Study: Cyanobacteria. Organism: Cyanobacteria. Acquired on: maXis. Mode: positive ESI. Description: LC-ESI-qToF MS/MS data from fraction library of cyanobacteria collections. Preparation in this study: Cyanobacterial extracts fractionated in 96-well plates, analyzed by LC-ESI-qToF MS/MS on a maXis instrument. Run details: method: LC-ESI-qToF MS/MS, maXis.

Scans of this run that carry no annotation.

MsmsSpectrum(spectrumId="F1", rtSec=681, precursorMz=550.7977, mzs=[136.0863, 142.0555, 201.0709, 257.2672, 310.3100, 312.1458, 325.1088, 336.1650, 401.9326, 419.2319, 441.2060, 455.3059, 481.2621, 482.2551, 484.2661, 497.2748, 498.2719, 547.4053], intensities=[35, 35, 52, 42, 35, 37, 35, 35, 36, 36, 60, 35, 100, 80, 40, 68, 43, 50])

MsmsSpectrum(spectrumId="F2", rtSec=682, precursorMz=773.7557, mzs=[122.0933, 158.9622, 200.9492, 226.9485, 227.9537, 336.9273, 430.9120, 469.9206, 487.3791, 495.2919, 498.8992, 499.9052, 519.2858, 566.8848, 567.9027, 770.4551, 771.4843, 771.8345], intensities=[40, 30, 15, 46, 15, 15, 41, 14, 13, 22, 13, 13, 15, 18, 14, 16, 100, 15])

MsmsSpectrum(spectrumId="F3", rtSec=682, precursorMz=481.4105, mzs=[144.1426, 158.9627, 203.1128, 225.1165, 226.9443, 261.1236, 265.9591, 275.1092, 278.1073, 293.1714, 395.1277, 395.7252, 439.1602, 441.2958, 442.3000, 443.3053, 457.2815, 463.2106], intensities=[12, 20, 13, 11, 12, 11, 11, 14, 14, 11, 15, 12, 13, 100, 25, 11, 12, 14])

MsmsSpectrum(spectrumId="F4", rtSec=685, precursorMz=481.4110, mzs=[129.1467, 144.0765, 149.0239, 149.0943, 150.0287, 166.1064, 170.8117, 188.1030, 214.1868, 242.2824, 256.2701, 312.0905, 312.1784, 441.2939, 442.3002, 443.2983, 467.3545, 479.3238], intensities=[17, 29, 16, 18, 18, 27, 17, 16, 19, 20, 17, 20, 16, 100, 39, 20, 21, 30])

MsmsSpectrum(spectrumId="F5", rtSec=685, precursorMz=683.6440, mzs=[122.0913, 158.9626, 198.0023, 216.9211, 226.9547, 227.0803, 232.0940, 297.2788, 353.2804, 362.9194, 431.3335, 481.8712, 495.2658, 530.0646, 613.3478, 641.6002, 680.4751, 681.5026], intensities=[54, 69, 74, 65, 74, 56, 54, 52, 56, 54, 51, 57, 51, 52, 100, 70, 52, 71])

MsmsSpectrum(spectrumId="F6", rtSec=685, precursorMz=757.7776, mzs=[132.9850, 216.9211, 252.8859, 265.9639, 270.9745, 281.0030, 291.8865, 306.8890, 350.8089, 363.9244, 372.0159, 405.8406, 449.1508, 459.3795, 469.9406, 486.8809, 669.6039, 755.4558], intensities=[37, 36, 37, 37, 40, 37, 42, 49, 39, 41, 37, 37, 41, 41, 38, 41, 41, 100])

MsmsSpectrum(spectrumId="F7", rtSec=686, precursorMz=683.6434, mzs=[148.0877, 156.0890, 158.9614, 226.9475, 252.8732, 294.9402, 341.2010, 362.9236, 369.2808, 392.1924, 430.9158, 537.9270, 594.5895, 596.8964, 613.3522, 614.3502, 617.6018, 683.6359], intensities=[58, 44, 52, 47, 51, 62, 73, 45, 46, 53, 86, 51, 49, 47, 45, 100, 47, 80])

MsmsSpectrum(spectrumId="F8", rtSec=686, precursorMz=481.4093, mzs=[95.0832, 99.0806, 149.0190, 158.9619, 166.0894, 173.0789, 218.1213, 226.9514, 254.0992, 275.1633, 282.3220, 284.0565, 344.9934, 413.2531, 414.2371, 417.3612, 441.2992, 442.3038], intensities=[16, 13, 13, 20, 21, 16, 14, 16, 16, 14, 15, 13, 17, 14, 17, 12, 100, 34])

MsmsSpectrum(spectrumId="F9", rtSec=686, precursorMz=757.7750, mzs=[197.9787, 200.9558, 220.8510, 226.9489, 242.9332, 265.9569, 281.9410, 298.9174, 324.9484, 332.1760, 375.8944, 438.5012, 486.9335, 606.4281, 669.9540, 674.2768, 754.4833, 755.4575], intensities=[40, 37, 41, 34, 35, 35, 34, 34, 34, 37, 34, 44, 34, 37, 37, 34, 47, 100])

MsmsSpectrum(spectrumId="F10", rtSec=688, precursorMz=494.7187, mzs=[158.9648, 184.0667, 188.0727, 226.9502, 271.3246, 303.1944, 362.9420, 388.1633, 397.1764, 409.1617, 414.2121, 450.3695, 452.4803, 455.1452, 455.3134, 456.3354, 457.2999, 491.2870], intensities=[21, 8, 10, 100, 9, 11, 8, 9, 9, 10, 8, 10, 15, 9, 35, 9, 12, 14])

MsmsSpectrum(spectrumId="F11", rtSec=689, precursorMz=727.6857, mzs=[122.0955, 142.0675, 151.1419, 179.1464, 226.9467, 244.2215, 255.9385, 307.2231, 324.9478, 456.8575, 503.2421, 527.0217, 556.8724, 559.2460, 648.5122, 685.4309, 686.4416, 725.4338], intensities=[28, 22, 23, 26, 56, 24, 23, 24, 25, 26, 24, 23, 26, 27, 24, 100, 50, 32])

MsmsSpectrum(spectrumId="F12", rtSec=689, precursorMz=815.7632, mzs=[158.9589, 169.0812, 226.9538, 255.0861, 269.2343, 315.1061, 319.9849, 321.9705, 354.8897, 362.9196, 430.9172, 502.8672, 573.3465, 717.8198, 749.5514, 770.8311, 813.6028, 813.6935], intensities=[80, 66, 80, 62, 67, 72, 67, 67, 79, 100, 87, 63, 68, 62, 79, 63, 78, 78])

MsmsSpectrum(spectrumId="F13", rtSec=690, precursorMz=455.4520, mzs=[127.1486, 184.9965, 189.0180, 254.0099, 317.9026, 320.8682, 369.1960, 371.1638, 385.1936, 395.1606, 412.3150, 452.3098, 452.5279, 453.1819, 453.2255, 453.4805, 453.5219, 453.7921], intensities=[35, 31, 34, 36, 32, 43, 34, 32, 37, 32, 33, 34, 45, 49, 52, 100, 59, 47])

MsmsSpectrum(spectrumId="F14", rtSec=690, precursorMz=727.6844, mzs=[226.9526, 281.2460, 320.8647, 342.2450, 346.2505, 362.9224, 363.9280, 376.0172, 420.9085, 456.8427, 523.8428, 559.3402, 641.1606, 685.4451, 686.4336, 687.4356, 694.4453, 725.2811], intensities=[100, 38, 34, 35, 35, 35, 35, 35, 38, 37, 37, 36, 36, 74, 68, 48, 40, 35])

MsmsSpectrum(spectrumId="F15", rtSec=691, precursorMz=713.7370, mzs=[158.9682, 179.0692, 226.9524, 243.9387, 257.0761, 271.0984, 273.1828, 375.1807, 440.1295, 442.8596, 478.6523, 544.0024, 565.5454, 660.7864, 705.5687, 710.0259, 711.4225, 711.4985], intensities=[21, 16, 31, 18, 18, 20, 17, 19, 18, 17, 18, 18, 18, 17, 22, 17, 100, 21])

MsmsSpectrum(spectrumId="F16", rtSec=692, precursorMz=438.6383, mzs=[176.0570, 181.1170, 212.2367, 232.9853, 242.2868, 243.9477, 315.1481, 316.1662, 317.2285, 317.8348, 351.1582, 369.1382, 370.9947, 371.1665, 434.9930, 435.2195, 436.1598, 436.2887], intensities=[54, 44, 100, 47, 70, 60, 58, 56, 51, 44, 58, 43, 51, 83, 44, 52, 47, 45])

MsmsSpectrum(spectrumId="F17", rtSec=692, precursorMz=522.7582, mzs=[209.0370, 217.1022, 249.9133, 254.1460, 254.2538, 270.3169, 271.3045, 284.2904, 317.9022, 320.8721, 329.2224, 358.7831, 467.3187, 485.2782, 499.2501, 520.3096, 520.8226, 521.2395], intensities=[37, 35, 44, 50, 47, 100, 43, 38, 37, 42, 34, 36, 51, 38, 37, 41, 45, 37])

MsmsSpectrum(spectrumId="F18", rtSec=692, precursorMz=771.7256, mzs=[108.0817, 158.9619, 226.9516, 227.9550, 265.9628, 285.8660, 294.9443, 336.9170, 362.9267, 430.9126, 469.9160, 498.8980, 566.8859, 566.9427, 634.8741, 702.8625, 704.6379, 714.7994], intensities=[24, 41, 100, 21, 29, 22, 26, 21, 66, 41, 21, 66, 28, 21, 40, 50, 20, 29])

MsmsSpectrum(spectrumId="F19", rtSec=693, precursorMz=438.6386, mzs=[123.1155, 149.0178, 165.0128, 172.1192, 191.0614, 242.1363, 245.1115, 252.8789, 286.3408, 311.6681, 315.1201, 321.1247, 357.1684, 371.1620, 407.4687, 435.3336, 436.2142, 436.3596], intensities=[39, 89, 47, 37, 40, 48, 51, 37, 46, 44, 50, 43, 47, 100, 36, 37, 47, 36])

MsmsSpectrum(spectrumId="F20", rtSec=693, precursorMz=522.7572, mzs=[129.9890, 173.0687, 175.0869, 223.9067, 242.2911, 270.3123, 294.2531, 441.2905, 455.3204, 456.3307, 486.4056, 487.8373, 503.3015, 519.4072, 519.8409, 520.3372, 520.5781, 521.2470], intensities=[66, 61, 55, 63, 77, 55, 67, 53, 90, 55, 55, 54, 65, 54, 60, 99, 100, 77])

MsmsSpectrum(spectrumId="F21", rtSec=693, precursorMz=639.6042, mzs=[158.9656, 226.9510, 228.9516, 262.0028, 283.2601, 336.9501, 362.9260, 377.2449, 391.2110, 397.0731, 401.9243, 420.7899, 472.7976, 503.9473, 553.3199, 569.3060, 607.8878, 636.4546], intensities=[34, 41, 24, 24, 100, 27, 26, 24, 25, 24, 26, 26, 25, 27, 30, 43, 28, 26])

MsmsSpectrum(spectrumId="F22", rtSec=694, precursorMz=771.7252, mzs=[122.0932, 158.9624, 165.0563, 226.9509, 227.9560, 362.9265, 430.9127, 431.9122, 459.2206, 498.8983, 566.8909, 595.9038, 611.1003, 634.8739, 635.8911, 689.5248, 702.8711, 769.8974], intensities=[9, 21, 8, 100, 9, 29, 19, 8, 8, 33, 19, 8, 7, 12, 9, 8, 11, 8])

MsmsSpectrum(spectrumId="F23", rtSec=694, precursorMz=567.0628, mzs=[158.9625, 226.9506, 227.9584, 282.3182, 291.2304, 294.9347, 362.9254, 363.9375, 430.9142, 498.9031, 510.5650, 520.5807, 521.5839, 522.5566, 524.4849, 564.5945, 565.3262, 565.4378], intensities=[29, 92, 12, 14, 9, 26, 100, 12, 53, 12, 11, 18, 14, 10, 10, 9, 10, 9])

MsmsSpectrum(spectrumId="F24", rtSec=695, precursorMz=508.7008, mzs=[125.1306, 256.2652, 284.2895, 287.8107, 304.9777, 332.1898, 339.9738, 371.1678, 374.9221, 421.2170, 438.2431, 441.2946, 442.3091, 443.2950, 454.4661, 463.3279, 470.3440, 506.5304], intensities=[33, 32, 38, 38, 35, 33, 34, 51, 41, 55, 33, 100, 31, 37, 35, 34, 33, 43])

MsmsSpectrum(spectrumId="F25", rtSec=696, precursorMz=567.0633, mzs=[122.1240, 158.9626, 162.0485, 206.9624, 226.9499, 265.9559, 282.3202, 294.9370, 362.8274, 362.9244, 391.3012, 430.9099, 431.9160, 510.5633, 564.6069, 565.3365, 565.3742, 565.4410], intensities=[10, 26, 8, 10, 71, 14, 11, 37, 9, 100, 8, 44, 13, 12, 8, 24, 20, 8])

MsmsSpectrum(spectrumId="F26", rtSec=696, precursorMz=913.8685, mzs=[127.9733, 158.9656, 243.0816, 266.9601, 273.7222, 279.0844, 280.0959, 360.0811, 439.5117, 594.3990, 642.9401, 651.8807, 657.3470, 658.3364, 659.3564, 703.5456, 774.1655, 848.4926], intensities=[34, 32, 36, 44, 38, 46, 33, 32, 36, 39, 36, 34, 100, 42, 48, 33, 38, 33])

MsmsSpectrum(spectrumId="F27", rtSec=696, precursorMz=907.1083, mzs=[158.9656, 173.0786, 197.9767, 226.9485, 229.0901, 311.2573, 362.9272, 430.9158, 498.9060, 567.4963, 634.8673, 702.8579, 770.8571, 773.5143, 844.0067, 865.4775, 903.5677, 904.5592], intensities=[30, 12, 12, 100, 11, 16, 25, 21, 32, 15, 13, 23, 28, 13, 12, 13, 37, 16])

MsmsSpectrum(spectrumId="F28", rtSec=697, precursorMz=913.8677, mzs=[226.9499, 250.9339, 307.1465, 340.2970, 368.9516, 430.9108, 589.3314, 631.3240, 657.3405, 658.3510, 659.3668, 660.3598, 713.6893, 844.5162, 853.6711, 910.6531, 910.7296, 910.9218], intensities=[73, 34, 39, 33, 36, 35, 38, 40, 82, 39, 62, 100, 33, 36, 33, 34, 45, 37])

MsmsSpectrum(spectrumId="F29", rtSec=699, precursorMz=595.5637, mzs=[155.0686, 182.9532, 226.9561, 252.8832, 265.1976, 282.3148, 296.3250, 317.1010, 340.3625, 362.9198, 428.2303, 457.8314, 492.5501, 507.5671, 509.2612, 525.2860, 526.3033, 553.3371], intensities=[56, 55, 47, 58, 75, 58, 52, 57, 49, 97, 50, 48, 61, 59, 53, 100, 48, 55])

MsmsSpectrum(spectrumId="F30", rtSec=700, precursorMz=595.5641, mzs=[158.9571, 200.9583, 210.1232, 226.9478, 312.2622, 320.9608, 389.8585, 456.3302, 482.5431, 525.2856, 526.3165, 529.3401, 529.8161, 548.4247, 555.4458, 564.3394, 593.4891, 593.5316], intensities=[30, 32, 46, 99, 35, 33, 44, 38, 49, 100, 46, 39, 34, 30, 47, 32, 41, 32])

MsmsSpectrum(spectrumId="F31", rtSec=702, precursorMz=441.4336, mzs=[157.0448, 189.0125, 215.2535, 239.1424, 273.0568, 316.1736, 341.2628, 367.2755, 371.0947, 372.1667, 396.9702, 433.1859, 438.2359, 438.2863, 438.5023, 439.2342, 439.3062, 439.5072], intensities=[7, 7, 6, 9, 7, 9, 7, 7, 7, 8, 7, 8, 8, 7, 100, 11, 11, 88])

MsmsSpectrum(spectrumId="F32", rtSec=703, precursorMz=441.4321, mzs=[137.0934, 168.9544, 270.9836, 275.1173, 298.3081, 299.1576, 307.1741, 325.1054, 371.1590, 373.2749, 377.2193, 378.3394, 438.2404, 438.4111, 438.5012, 438.7444, 439.3529, 439.5068], intensities=[7, 6, 7, 6, 5, 6, 5, 6, 5, 6, 5, 6, 6, 7, 100, 5, 12, 43])

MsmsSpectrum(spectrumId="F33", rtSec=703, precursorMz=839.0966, mzs=[158.9620, 165.0128, 226.9492, 294.9352, 351.2405, 430.9169, 453.1816, 471.9284, 498.8922, 566.8898, 583.2459, 634.8704, 702.8640, 703.8712, 740.8495, 771.4952, 772.4913, 837.4879], intensities=[12, 7, 100, 9, 8, 22, 8, 7, 10, 11, 9, 11, 21, 9, 7, 9, 9, 10])

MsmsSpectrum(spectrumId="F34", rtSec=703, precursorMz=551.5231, mzs=[122.0930, 127.0341, 186.0832, 197.9822, 200.1101, 226.2560, 226.9454, 254.2862, 303.1699, 387.1562, 400.2791, 417.2261, 479.2703, 481.2598, 503.2358, 508.5440, 509.5477, 510.5347], intensities=[16, 15, 15, 16, 16, 21, 29, 16, 17, 18, 15, 18, 16, 29, 21, 100, 97, 15])

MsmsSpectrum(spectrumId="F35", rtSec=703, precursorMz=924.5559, mzs=[223.0626, 226.9505, 243.9333, 267.9933, 285.0086, 341.0196, 355.0682, 356.0652, 359.0377, 362.9251, 371.1050, 429.0876, 431.0883, 445.1183, 447.1208, 520.1284, 859.5132, 922.0078], intensities=[21, 59, 21, 19, 23, 24, 100, 26, 22, 21, 84, 47, 18, 39, 21, 19, 19, 32])

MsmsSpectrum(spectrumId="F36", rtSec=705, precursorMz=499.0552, mzs=[115.8607, 158.9625, 173.1129, 184.8946, 203.1250, 209.1181, 226.9516, 294.9060, 294.9394, 327.1399, 331.2047, 333.1339, 362.9294, 430.9153, 431.9328, 455.1288, 455.3203, 456.3069], intensities=[8, 28, 9, 11, 9, 8, 100, 8, 22, 8, 7, 10, 20, 11, 9, 8, 13, 12])

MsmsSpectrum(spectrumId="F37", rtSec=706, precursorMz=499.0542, mzs=[158.9632, 158.9912, 165.0108, 197.9774, 226.9506, 227.9500, 228.9551, 254.2733, 294.9403, 295.9427, 320.8656, 411.1576, 455.3110, 457.3907, 458.9409, 463.2691, 496.3270, 497.4008], intensities=[38, 8, 7, 6, 100, 6, 7, 7, 10, 7, 7, 6, 6, 6, 6, 6, 6, 10])

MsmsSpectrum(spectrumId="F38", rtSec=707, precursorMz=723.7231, mzs=[83.0910, 107.9663, 158.9653, 226.9538, 245.0844, 245.1841, 270.9912, 376.7788, 470.2847, 486.9166, 495.2903, 517.9816, 653.3114, 685.4337, 685.5309, 686.4398, 719.8126, 720.4856], intensities=[13, 14, 34, 51, 12, 13, 14, 12, 13, 12, 16, 15, 13, 100, 14, 47, 17, 14])

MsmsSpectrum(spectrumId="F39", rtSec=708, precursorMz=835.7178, mzs=[158.9694, 173.0846, 226.9523, 242.9307, 267.0004, 294.9424, 310.9149, 357.1738, 362.9261, 430.9147, 430.9646, 524.0181, 566.8917, 581.2512, 634.8782, 702.8656, 770.8637, 833.5873], intensities=[15, 11, 100, 11, 16, 19, 10, 11, 27, 21, 12, 10, 40, 14, 15, 28, 15, 13])

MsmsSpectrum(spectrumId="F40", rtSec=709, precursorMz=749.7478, mzs=[159.9689, 226.9558, 243.1355, 263.1745, 319.1433, 362.9185, 391.0280, 413.2062, 473.1851, 495.2927, 496.2943, 498.2886, 543.9421, 612.4962, 709.3858, 711.3745, 746.8569, 747.8580], intensities=[16, 33, 15, 17, 18, 25, 16, 17, 15, 100, 43, 16, 18, 15, 27, 18, 21, 47])

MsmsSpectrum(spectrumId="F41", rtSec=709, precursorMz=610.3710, mzs=[147.0666, 149.0417, 209.0249, 221.0850, 223.0660, 239.0924, 266.9985, 281.0511, 285.0118, 287.0071, 299.0624, 300.0616, 355.0710, 356.0718, 357.0635, 371.0970, 520.5849, 579.1352], intensities=[28, 16, 17, 50, 18, 26, 33, 58, 44, 17, 27, 16, 100, 50, 41, 27, 16, 16])

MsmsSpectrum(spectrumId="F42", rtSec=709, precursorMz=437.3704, mzs=[148.9320, 172.1174, 176.0157, 186.2171, 187.2204, 204.0881, 223.0957, 242.2861, 246.1012, 252.8675, 273.1017, 320.8646, 351.1602, 377.2313, 395.3680, 434.3234, 435.1100, 435.2195], intensities=[62, 71, 66, 66, 80, 87, 82, 77, 67, 62, 79, 79, 69, 75, 74, 80, 100, 67])

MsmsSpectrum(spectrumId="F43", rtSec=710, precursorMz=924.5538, mzs=[158.9644, 226.9508, 296.9983, 355.0787, 356.0657, 362.9216, 430.9187, 447.9046, 498.8954, 554.9233, 716.6064, 719.6313, 719.8354, 723.5170, 749.5383, 787.8387, 855.8535, 922.0085], intensities=[22, 100, 20, 19, 22, 26, 24, 36, 19, 21, 24, 19, 26, 24, 27, 35, 29, 70])

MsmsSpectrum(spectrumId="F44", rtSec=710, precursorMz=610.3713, mzs=[147.0644, 149.0423, 221.0842, 222.0832, 239.0936, 266.9975, 267.9966, 281.0513, 285.0123, 299.0643, 326.9689, 355.0697, 356.0689, 357.0671, 371.0999, 400.9882, 415.0370, 577.1245], intensities=[10, 16, 25, 10, 15, 34, 9, 33, 15, 27, 9, 100, 34, 22, 9, 12, 10, 11])

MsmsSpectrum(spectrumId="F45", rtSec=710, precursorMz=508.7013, mzs=[148.9706, 177.1022, 256.1335, 256.2658, 257.1408, 259.0555, 284.2951, 285.2889, 340.3420, 368.3872, 437.2496, 441.2972, 454.4931, 463.2392, 471.1038, 481.7758, 505.3975, 506.5208], intensities=[21, 19, 21, 100, 21, 22, 68, 30, 20, 29, 20, 30, 24, 21, 21, 20, 20, 25])

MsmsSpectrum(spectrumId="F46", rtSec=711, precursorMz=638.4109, mzs=[158.9621, 170.9888, 226.9521, 227.0267, 227.9636, 240.9621, 265.9630, 283.2638, 294.9407, 362.9279, 363.2610, 371.1558, 430.9137, 534.7483, 635.1080, 635.5564, 635.7531, 636.1073], intensities=[100, 25, 99, 26, 29, 28, 27, 37, 43, 83, 28, 25, 82, 26, 36, 36, 30, 31])

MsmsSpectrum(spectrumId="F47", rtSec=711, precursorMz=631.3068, mzs=[106.0665, 122.0954, 123.0894, 158.9657, 221.0436, 226.9508, 275.1274, 289.0823, 325.0708, 362.9258, 363.9189, 374.9851, 430.9140, 540.8715, 567.8967, 582.3883, 627.5668, 628.3723], intensities=[11, 40, 16, 30, 14, 71, 12, 11, 12, 100, 17, 12, 57, 15, 11, 12, 13, 17])

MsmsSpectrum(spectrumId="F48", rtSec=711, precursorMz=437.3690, mzs=[127.1086, 132.9829, 204.0879, 214.2549, 215.2630, 240.1535, 245.0844, 264.1823, 270.3136, 287.1909, 315.1848, 371.1599, 395.3636, 434.3809, 434.4639, 435.2127, 435.2852, 435.7588], intensities=[64, 52, 55, 47, 45, 55, 47, 45, 49, 49, 46, 100, 51, 55, 49, 48, 45, 53])

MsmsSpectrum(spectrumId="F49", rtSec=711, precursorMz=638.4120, mzs=[90.9744, 130.1585, 158.9600, 160.9715, 171.0586, 226.9500, 265.0264, 283.2600, 311.2998, 321.1358, 362.9267, 363.9259, 430.9126, 432.9172, 569.3144, 635.0893, 635.4438, 636.1163], intensities=[25, 32, 30, 25, 24, 100, 23, 27, 24, 22, 78, 37, 90, 39, 26, 34, 26, 42])

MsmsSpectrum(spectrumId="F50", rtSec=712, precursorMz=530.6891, mzs=[144.0739, 158.9621, 166.0883, 183.1016, 226.9508, 243.9357, 280.2927, 298.1642, 345.9731, 352.3606, 362.9282, 391.9202, 468.3482, 510.4814, 527.2933, 527.4653, 527.5462, 528.5456], intensities=[19, 41, 25, 19, 100, 17, 19, 23, 22, 20, 28, 21, 22, 18, 26, 18, 19, 39])

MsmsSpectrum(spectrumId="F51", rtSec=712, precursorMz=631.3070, mzs=[122.0930, 158.9637, 187.9992, 216.1508, 226.9518, 264.3045, 289.0952, 294.9389, 319.1350, 362.9246, 420.8762, 430.9135, 459.2169, 463.2080, 498.8884, 533.5973, 566.8873, 629.4059], intensities=[37, 47, 12, 13, 100, 12, 12, 17, 12, 54, 12, 52, 12, 12, 25, 12, 16, 12])

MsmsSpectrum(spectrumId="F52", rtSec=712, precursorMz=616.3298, mzs=[148.0585, 149.0468, 222.0820, 224.0838, 226.9605, 239.0975, 267.9943, 281.0496, 288.0031, 355.0710, 356.0652, 357.0721, 358.0700, 359.0671, 613.1847, 613.3417, 613.3997, 614.1790], intensities=[21, 22, 20, 22, 30, 21, 24, 27, 39, 18, 38, 39, 35, 38, 100, 60, 18, 66])

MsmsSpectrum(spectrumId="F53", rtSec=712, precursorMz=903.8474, mzs=[158.9644, 162.9009, 226.9504, 265.9633, 299.0616, 341.0242, 357.1463, 362.9253, 374.9186, 430.9104, 492.3573, 498.8985, 599.3922, 634.8750, 702.8758, 770.8392, 836.5044, 838.8732], intensities=[12, 9, 100, 14, 10, 10, 15, 36, 10, 20, 9, 17, 9, 18, 14, 15, 11, 12])

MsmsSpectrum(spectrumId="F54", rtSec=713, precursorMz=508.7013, mzs=[155.0655, 167.0126, 179.1438, 226.9481, 243.2121, 256.2622, 257.2664, 270.3152, 284.2938, 285.3001, 340.3520, 389.3639, 395.7147, 439.1472, 442.2988, 469.3286, 503.5369, 506.5336], intensities=[59, 33, 34, 84, 36, 89, 45, 34, 100, 70, 50, 42, 41, 43, 42, 75, 36, 48])

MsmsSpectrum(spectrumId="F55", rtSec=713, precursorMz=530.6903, mzs=[129.9868, 158.9607, 226.9526, 242.9205, 247.2002, 328.9126, 362.9241, 378.1153, 398.2281, 451.7896, 455.3194, 459.8054, 459.9547, 469.7960, 482.5302, 495.3358, 527.3027, 528.2830], intensities=[27, 43, 100, 22, 27, 23, 31, 27, 26, 23, 24, 27, 32, 27, 25, 29, 28, 24])

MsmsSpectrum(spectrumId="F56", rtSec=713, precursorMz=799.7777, mzs=[135.1203, 158.9615, 226.9490, 329.2482, 363.9581, 379.1142, 396.1898, 430.9125, 441.3123, 489.8174, 497.3069, 498.3025, 498.9021, 499.3335, 543.2909, 617.4378, 732.6304, 796.5800], intensities=[29, 35, 92, 26, 30, 27, 27, 100, 26, 31, 40, 72, 52, 50, 98, 27, 28, 26])

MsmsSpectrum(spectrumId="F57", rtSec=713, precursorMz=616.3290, mzs=[108.0798, 149.0431, 149.0623, 151.0386, 224.0844, 240.0945, 281.0479, 284.0505, 287.0055, 355.0681, 356.0718, 357.0665, 358.0659, 421.9862, 613.1812, 613.3380, 614.1847, 614.3423], intensities=[15, 18, 16, 19, 16, 25, 17, 24, 21, 36, 31, 39, 33, 16, 100, 41, 82, 36])

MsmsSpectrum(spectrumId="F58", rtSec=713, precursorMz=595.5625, mzs=[90.9725, 158.9632, 184.8883, 226.9522, 255.2833, 282.0542, 325.0637, 356.0857, 357.1424, 362.9294, 372.1114, 525.2925, 526.2981, 558.5642, 566.2935, 592.3948, 593.3522, 593.4133], intensities=[43, 57, 44, 100, 44, 48, 44, 61, 55, 72, 43, 58, 90, 46, 56, 85, 55, 68])

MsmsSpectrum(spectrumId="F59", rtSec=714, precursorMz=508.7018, mzs=[155.0688, 191.0341, 226.9454, 254.2855, 256.2650, 257.2665, 265.9568, 284.2932, 306.8956, 381.1160, 437.2343, 438.2391, 441.2985, 442.3020, 461.1847, 474.3094, 505.2920, 506.5293], intensities=[22, 20, 36, 21, 93, 39, 26, 100, 21, 21, 34, 28, 66, 25, 23, 20, 31, 21])

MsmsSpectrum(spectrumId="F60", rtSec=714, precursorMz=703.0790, mzs=[158.9640, 192.0751, 226.9506, 265.9579, 355.1074, 362.9283, 430.9142, 431.9173, 449.2642, 498.9077, 566.8925, 576.1613, 634.8823, 635.2348, 663.4645, 700.4413, 701.3834, 701.4700], intensities=[38, 8, 100, 9, 7, 44, 64, 11, 8, 33, 26, 11, 8, 8, 7, 8, 10, 11])
